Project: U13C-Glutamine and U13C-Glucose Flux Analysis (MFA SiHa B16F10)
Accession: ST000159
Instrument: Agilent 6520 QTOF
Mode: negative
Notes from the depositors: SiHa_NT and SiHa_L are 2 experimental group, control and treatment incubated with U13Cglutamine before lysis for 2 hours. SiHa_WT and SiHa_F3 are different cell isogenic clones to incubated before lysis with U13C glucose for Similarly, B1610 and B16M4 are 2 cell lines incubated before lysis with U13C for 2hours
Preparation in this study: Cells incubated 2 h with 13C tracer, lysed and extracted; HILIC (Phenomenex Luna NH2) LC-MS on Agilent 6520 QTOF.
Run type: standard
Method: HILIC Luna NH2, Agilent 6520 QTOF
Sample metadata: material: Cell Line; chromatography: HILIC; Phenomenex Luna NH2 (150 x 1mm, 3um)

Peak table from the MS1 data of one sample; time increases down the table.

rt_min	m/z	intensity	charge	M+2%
32.02	394.905	1.4e3	-	-
32.02	392.961	1.3e3	-	-
32.04	373.868	1.6e3	-	-
32.04	483.299	1.5e3	-	-
32.04	325.183	1.4e3	-	-
32.07	285.048	1.6e3	-	-
32.07	311.295	1.5e3	-	-
32.07	1016.001	1.3e3	-	-
32.07	482.955	1.1e3	-	-
32.09	624.207	1.3e3	-	-
32.11	407.282	2.9e3	-	-
32.11	239.913	1.5e3	-	-
32.11	283.972	1.2e3	-	-
32.11	330.014	1.1e3	-	-
32.12	351.221	2.3e3	-	-
32.12	346.014	1.5e3	-	-
32.16	483.289	1.5e3	-	-
32.16	271.888	1.4e3	-	-
32.17	297.155	1.5e3	-	-
32.17	554.219	1.1e3	-	-
32.19	606.197	1.1e3	-	-
32.22	394.900	1.2e3	-	-
32.24	313.238	1.4e3	-	-
32.26	396.867	2.6e3	-	-
32.26	649.214	1.6e3	-	-
32.26	467.305	1.5e3	-	-
32.26	334.936	1.2e3	-	-
32.27	546.225	1.8e3	-	-
32.27	481.289	1.4e3	-	-
32.27	443.186	1.2e3	-	-
32.29	239.916	1.7e3	-	-
32.29	499.301	1.6e3	-	-
32.29	271.889	1.4e3	-	-
32.31	958.978	1.8e3	-	-
32.31	239.912	1.3e3	-	-
32.31	213.185	1.2e3	-	-
32.31	572.251	1.2e3	-	-
32.31	227.202	1.2e3	-	-
32.31	196.992	1.1e3	-	-
32.32	623.204	2.3e3	-	-
32.32	196.904	2.2e3	-	-
32.32	334.939	1.5e3	-	-
32.32	605.197	1.4e3	-	-
32.32	480.283	1.4e3	-	-
32.32	405.983	1.2e3	-	-
32.32	335.063	1.1e3	-	-
32.34	269.215	1.5e3	-	-
32.37	214.914	2.7e3	-	-
32.37	649.220	1.8e3	-	-
32.37	511.284	1.8e3	-	-
32.37	525.292	1.3e3	-	-
32.39	458.237	1.3e3	-	-
32.39	311.168	1.2e3	-	-
32.44	332.001	1.4e3	-	-
32.44	325.020	1.4e3	-	-
32.44	314.990	1.2e3	-	-
32.46	337.898	1.1e3	-	-
32.47	514.333	1.3e3	-	-
32.49	806.996	2.1e3	-	-
32.49	346.016	1.5e3	-	-
32.49	1016.006	1.1e3	-	-
32.51	271.085	2.6e3	-	-
32.51	149.919	1.4e3	-	-
32.51	312.000	1.1e3	-	-
32.52	289.059	1.3e3	-	-
32.54	430.204	1.1e3	-	-
32.56	491.799	3.1e3	-	-
32.56	467.301	1.9e3	-	-
32.56	631.221	1.5e3	-	-
32.56	325.183	1.4e3	-	-
32.56	267.145	1.3e3	-	-
32.57	285.048	1.7e3	-	-
32.57	483.294	1.4e3	-	-
32.57	525.301	1.4e3	-	-
32.57	408.991	1.2e3	-	-
32.59	474.843	1.7e3	-	-
32.59	269.217	1.6e3	-	-
32.61	247.041	1.8e3	-	-
32.62	297.155	1.7e3	-	-
32.62	727.997	1.6e3	-	-
32.62	397.333	1.4e3	-	-
32.62	498.310	1.4e3	-	-
32.62	213.185	1.3e3	-	-
32.62	299.203	1.3e3	-	-
32.62	394.903	1.1e3	-	-
32.64	295.160	1.7e3	-	-
32.64	483.287	1.3e3	-	-
32.66	508.814	1.3e3	-	-
32.67	271.887	1.7e3	-	-
32.67	454.268	1.1e3	-	-
32.69	373.870	1.3e3	-	-
32.69	247.044	1.3e3	-	-
32.69	313.241	1.2e3	-	-
32.69	394.907	1.1e3	-	-
32.71	495.330	2.2e3	-	-
32.71	325.025	1.2e3	-	-
32.71	572.246	1.1e3	-	-
32.72	351.223	1.8e3	-	-
32.72	441.803	1.3e3	-	-
32.76	372.948	2.2e3	-	-
32.76	267.148	1.2e3	-	-
32.76	499.299	1.2e3	-	-
32.79	372.952	2.5e3	-	-
32.79	149.918	1.3e3	-	-
32.79	605.202	1.2e3	-	-
32.81	605.191	1.2e3	-	-
32.81	311.168	1.1e3	-	-
32.84	483.294	1.5e3	-	-
32.84	727.991	1.2e3	-	-
32.84	624.207	1.1e3	1	-
32.87	487.279	1.5e3	-	-
32.87	267.145	1.3e3	-	-
32.87	581.359	1.1e3	-	-
32.92	472.294	1.8e3	-	-
32.92	295.889	1.7e3	-	-
32.94	571.248	2.8e3	-	-
32.94	239.915	1.8e3	-	-
32.94	501.771	1.3e3	-	-
32.94	588.262	1.1e3	1	-
32.97	267.196	1.7e3	-	-
32.97	394.900	1.3e3	-	-
32.99	275.884	1.9e3	-	-
32.99	585.336	1.7e3	-	-
32.99	325.026	1.2e3	-	-
32.99	855.988	1.1e3	-	-
33.01	314.986	1.6e3	-	-
33.01	405.982	1.2e3	-	-
33.02	485.261	1.9e3	-	-
33.04	1040.049	2.1e3	-	-
33.04	487.285	1.4e3	-	-
33.04	511.288	1.4e3	-	-
33.04	573.242	1.1e3	-	-
33.07	276.878	1.6e3	-	-
33.07	311.217	1.5e3	-	-
33.07	493.304	1.2e3	-	-
33.09	271.086	2.6e3	-	-
33.09	325.021	1.5e3	-	-
33.09	482.959	1.4e3	-	-
33.11	269.218	1.4e3	-	-
33.11	458.229	1.1e3	-	-
33.12	329.234	2.3e3	-	-
33.12	391.967	2.1e3	-	-
33.12	498.315	1.2e3	-	-
33.14	511.281	1.6e3	-	-
33.19	334.935	1.3e3	-	-
33.19	631.209	1.2e3	-	-
33.22	499.298	1.2e3	-	-
33.22	511.290	1.2e3	-	-
33.22	480.277	1.2e3	-	-
33.24	351.219	2.1e3	-	-
33.24	474.845	1.6e3	-	-
33.24	325.180	1.3e3	-	-
33.24	405.980	1.2e3	-	-
33.26	498.309	1.4e3	-	-
33.26	572.239	1.3e3	-	-
33.26	528.201	1.2e3	-	-
33.27	571.245	2.8e3	-	-
33.27	422.993	1.8e3	-	-
33.27	467.302	1.8e3	-	-
33.27	585.332	1.7e3	-	-
33.27	441.802	1.2e3	-	-
33.29	481.295	1.7e3	-	-
33.31	508.808	1.2e3	-	-
33.31	998.017	1.1e3	-	-
33.32	487.277	1.5e3	-	-
33.32	514.329	1.4e3	-	-
33.32	605.191	1.3e3	-	-
33.32	301.098	1.2e3	-	-
33.34	485.256	1.8e3	-	-
33.34	1040.033	1.8e3	-	-
33.36	271.885	1.9e3	-	-
33.36	355.856	1.4e3	-	-
33.36	583.334	1.3e3	-	-
33.36	389.981	1.2e3	-	-
33.37	372.951	2.2e3	-	-
33.37	454.272	1.1e3	-	-
33.39	313.237	1.4e3	-	-
33.41	683.181	1.3e3	-	-
33.44	605.203	1.3e3	-	-
33.46	511.288	1.5e3	-	-
33.46	449.290	1.2e3	-	-
33.49	547.233	1.2e3	-	-
33.49	525.307	1.2e3	-	-
33.51	275.881	2.0e3	-	-
33.51	311.221	1.7e3	-	-
33.51	525.299	1.3e3	-	-
33.52	293.179	2.2e3	1	-
33.52	585.336	1.7e3	-	-
33.52	514.322	1.3e3	-	-
33.54	474.843	1.9e3	-	-
33.54	331.249	1.7e3	-	-
33.54	483.290	1.5e3	-	-
33.56	487.284	1.6e3	-	-
33.57	499.296	1.3e3	-	-
33.57	430.201	1.2e3	-	-
33.59	325.182	1.4e3	-	-
33.59	547.217	1.1e3	-	-
33.64	289.060	1.2e3	-	-
33.64	407.990	1.1e3	-	-
33.67	345.082	1.4e3	-	-
33.67	534.809	1.1e3	-	-
33.69	346.013	1.4e3	-	-
33.72	372.951	2.5e3	1	-
33.72	581.357	1.1e3	-	-
33.74	472.297	2.4e3	-	-
33.74	267.147	1.7e3	-	-
33.74	958.970	1.5e3	-	-
33.74	493.313	1.1e3	-	-
33.76	481.292	1.3e3	-	-
33.76	528.201	1.1e3	-	-
33.77	199.169	1.2e3	-	-
33.77	441.804	1.2e3	-	-
33.79	295.890	2.0e3	-	-
33.79	269.215	1.6e3	-	-
33.79	998.025	1.3e3	-	-
33.79	573.240	1.3e3	-	-
33.79	605.193	1.2e3	-	-
33.79	547.228	1.2e3	-	-
33.81	355.859	1.4e3	-	-
33.84	583.327	1.3e3	-	-
33.84	335.904	1.1e3	-	-
33.86	585.340	1.5e3	-	-
33.86	572.244	1.2e3	-	-
33.87	389.983	1.2e3	-	-
33.89	481.300	1.3e3	-	-
33.92	325.024	1.6e3	-	-
33.94	649.220	1.7e3	-	-
33.94	330.013	1.3e3	-	-
33.94	408.992	1.1e3	-	-
33.94	493.305	1.1e3	-	-
33.94	242.104	1.1e3	-	-
33.96	314.986	1.6e3	-	-
33.96	325.185	1.2e3	-	-
33.96	458.235	1.1e3	-	-
33.97	311.167	1.4e3	-	-
33.97	301.099	1.2e3	-	-
33.99	266.152	3.1e3	-	-
33.99	491.802	3.0e3	-	-
33.99	514.331	1.7e3	-	-
33.99	481.293	1.3e3	-	-
34.01	571.246	3.0e3	-	-
34.01	267.144	1.3e3	-	-
34.01	355.860	1.1e3	-	-
34.02	314.988	1.4e3	-	-
34.02	334.938	1.2e3	-	-
34.02	311.999	1.1e3	-	-
34.04	130.967	1.1e3	-	-
34.06	284.268	1.1e3	-	-
34.07	247.042	1.8e3	-	-
34.07	330.017	1.3e3	-	-
34.09	381.835	1.7e3	-	-
34.09	511.288	1.7e3	-	-
34.11	313.989	2.4e3	-	-
34.11	269.216	1.5e3	-	-
34.11	631.212	1.3e3	-	-
34.12	297.154	2.0e3	-	-
34.12	311.223	1.3e3	-	-
34.14	482.959	1.4e3	-	-
34.14	583.339	1.3e3	-	-
34.16	267.198	1.4e3	-	-
34.16	268.088	1.1e3	-	-
34.19	525.301	1.4e3	-	-
34.21	487.286	1.7e3	-	-
34.21	605.200	1.2e3	-	-
34.22	547.227	1.2e3	-	-
34.22	428.256	1.2e3	-	-
34.24	285.048	1.6e3	-	-
34.24	481.303	1.4e3	-	-
34.26	346.017	1.5e3	-	-
34.26	335.909	1.4e3	-	-
34.26	261.133	1.2e3	-	-
34.26	451.939	1.2e3	-	-
34.26	171.102	1.1e3	-	-
34.26	588.256	1.1e3	-	-
34.29	311.219	1.7e3	-	-
34.29	295.891	1.5e3	-	-
34.29	325.024	1.3e3	-	-
34.32	381.836	1.4e3	-	-
34.34	346.016	1.3e3	-	-
34.34	334.938	1.2e3	-	-
34.39	407.283	3.1e3	-	-
34.39	379.255	1.5e3	-	-
34.42	313.991	2.3e3	-	-
34.42	394.903	1.3e3	-	-
34.44	381.833	1.3e3	-	-
34.44	585.332	1.3e3	-	-
34.47	467.303	2.0e3	-	-
34.47	289.058	1.2e3	-	-
34.49	483.293	1.9e3	-	-
34.49	325.181	1.6e3	-	-
34.49	345.085	1.4e3	-	-
34.49	291.103	1.4e3	-	-
34.51	267.147	1.6e3	-	-
34.52	958.977	2.0e3	-	-
34.52	480.283	1.5e3	-	-
34.52	473.285	1.1e3	-	-
34.52	599.335	1.1e3	-	-
34.56	295.160	1.8e3	-	-
34.56	547.222	1.4e3	-	-
34.56	325.020	1.4e3	-	-
34.56	368.186	1.1e3	-	-
34.57	351.219	1.7e3	-	-
34.57	511.282	1.6e3	-	-
34.57	514.325	1.6e3	-	-
34.59	311.223	1.4e3	-	-
34.62	299.198	1.1e3	-	-
34.64	261.135	1.7e3	-	-
34.64	394.909	1.2e3	-	-
34.66	487.283	1.6e3	-	-
34.72	425.359	1.4e3	-	-
34.74	267.193	1.5e3	-	-
34.74	572.245	1.3e3	-	-
34.74	524.230	1.1e3	-	-
34.76	267.147	1.4e3	-	-
34.76	449.292	1.2e3	-	-
34.77	269.221	1.3e3	-	-
34.81	171.137	1.1e3	-	-
34.84	342.169	1.1e3	-	-
34.89	325.177	1.2e3	-	-
